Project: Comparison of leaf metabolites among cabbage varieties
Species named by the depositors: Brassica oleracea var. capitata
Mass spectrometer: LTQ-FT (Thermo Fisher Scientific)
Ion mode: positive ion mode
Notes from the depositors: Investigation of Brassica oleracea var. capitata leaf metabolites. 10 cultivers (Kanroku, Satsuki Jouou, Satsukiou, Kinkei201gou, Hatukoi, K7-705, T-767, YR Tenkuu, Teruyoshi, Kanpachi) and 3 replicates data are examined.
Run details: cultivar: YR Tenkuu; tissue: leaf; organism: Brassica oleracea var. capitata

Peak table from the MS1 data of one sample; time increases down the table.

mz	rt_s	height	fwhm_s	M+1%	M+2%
376.038	10	4.6e4	9	-	-
235.180	24	1.5e5	12	-	-
376.038	24	5.5e4	12	-	-
308.002	31	2.3e5	8	15	-
235.181	36	1.4e5	7	22	-
378.035	38	5.1e4	28	-	-
376.038	50	5.9e4	28	-	-
376.038	69	4.4e4	19	-	-
376.038	83	4.8e4	18	-	-
235.180	89	1.1e5	7	-	-
235.180	99	1.4e5	13	2	-
311.995	99	6.9e4	73	18	-
308.000	119	5.0e5	19	13	79
235.180	119	2.3e5	15	21	-
311.995	119	1.1e5	26	-	-
810.399	119	1.0e5	8	96	-
376.038	119	8.8e4	30	-	-
810.874	119	8.5e4	7	13	-
378.035	119	7.0e4	45	11	-
818.413	119	5.0e4	7	79	-
267.951	119	4.8e4	15	-	-
265.954	119	4.2e4	25	-	-
235.180	128	1.1e5	8	-	-
308.001	137	2.8e5	53	-	-
235.180	137	1.4e5	11	-	-
609.269	137	6.2e4	57	-	-
376.038	143	4.7e4	20	-	-
235.180	148	1.1e5	8	-	-
235.180	161	1.1e5	17	-	-
235.180	172	1.4e5	7	14	-
376.038	172	5.3e4	33	17	82
609.302	188	6.7e5	9	31	-
310.002	188	1.4e5	9	-	-
308.008	188	1.3e5	16	-	-
235.184	188	8.4e4	9	-	-
1123.787	188	7.9e4	11	-	-
312.001	188	4.4e4	17	-	-
376.038	194	4.1e4	7	-	-
235.180	197	1.3e5	12	16	-
376.038	201	4.6e4	10	-	-
308.000	204	1.7e5	16	-	-
311.995	204	5.0e4	25	-	-
378.035	213	3.9e4	18	-	-
609.269	213	3.9e4	26	32	-
376.038	218	4.5e4	48	16	-
235.180	248	1.4e5	9	21	-
308.000	250	2.3e5	79	14	83
311.995	250	5.6e4	25	18	7
378.035	250	4.2e4	11	12	28
235.180	263	1.2e5	11	-	-
311.995	270	5.0e4	16	19	-
378.035	270	4.7e4	34	-	-
308.001	298	2.4e5	9	-	-
235.180	298	1.5e5	18	15	-
376.038	298	5.2e4	20	-	-
378.035	298	4.7e4	21	-	-
308.002	310	1.5e5	10	-	-
376.038	310	4.2e4	17	-	-
235.180	328	1.5e5	13	-	-
810.918	330	2.2e5	69	-	-
309.997	330	2.0e5	56	15	28
376.038	330	5.6e4	10	-	-
378.035	330	4.8e4	35	-	-
235.180	349	1.2e5	27	-	-
311.995	350	4.4e4	28	-	-
609.296	368	2.5e6	8	-	-
235.183	368	6.9e5	11	-	-
376.047	368	6.4e5	8	-	-
380.040	368	2.5e5	11	-	-
204.087	371	4.4e4	12	-	-
360.150	373	1.0e5	5	-	-
384.150	373	6.0e4	12	-	-
325.122	373	4.4e4	7	-	-
147.076	373	4.3e4	24	-	-
203.150	376	4.7e4	9	-	-
325.118	377	1.9e5	12	-	-
1189.433	377	5.3e4	7	40	-
381.079	381	2.9e5	18	-	-
489.189	381	4.8e4	10	-	-
494.153	383	2.3e5	20	17	-
276.117	383	1.1e5	8	-	-
276.114	383	6.4e4	8	-	-
836.270	383	5.1e4	12	-	-
381.070	383	4.6e4	21	-	-
276.119	385	4.3e5	8	10	-
618.235	385	3.5e5	8	21	-
723.195	385	2.0e5	15	23	-
703.269	385	9.2e4	14	-	-
360.150	386	6.0e5	22	-	-
458.186	386	5.0e5	6	23	-
1044.382	386	1.7e5	12	33	11
522.202	386	9.6e4	6	-	-
458.182	386	7.0e4	8	-	-
458.173	386	6.3e4	6	-	-
157.097	386	6.3e4	10	-	-
490.170	386	5.5e4	16	-	-
380.032	386	4.8e4	17	-	-
446.186	386	4.1e4	8	-	-
702.252	386	3.9e4	15	-	-
343.123	386	3.9e4	12	-	-
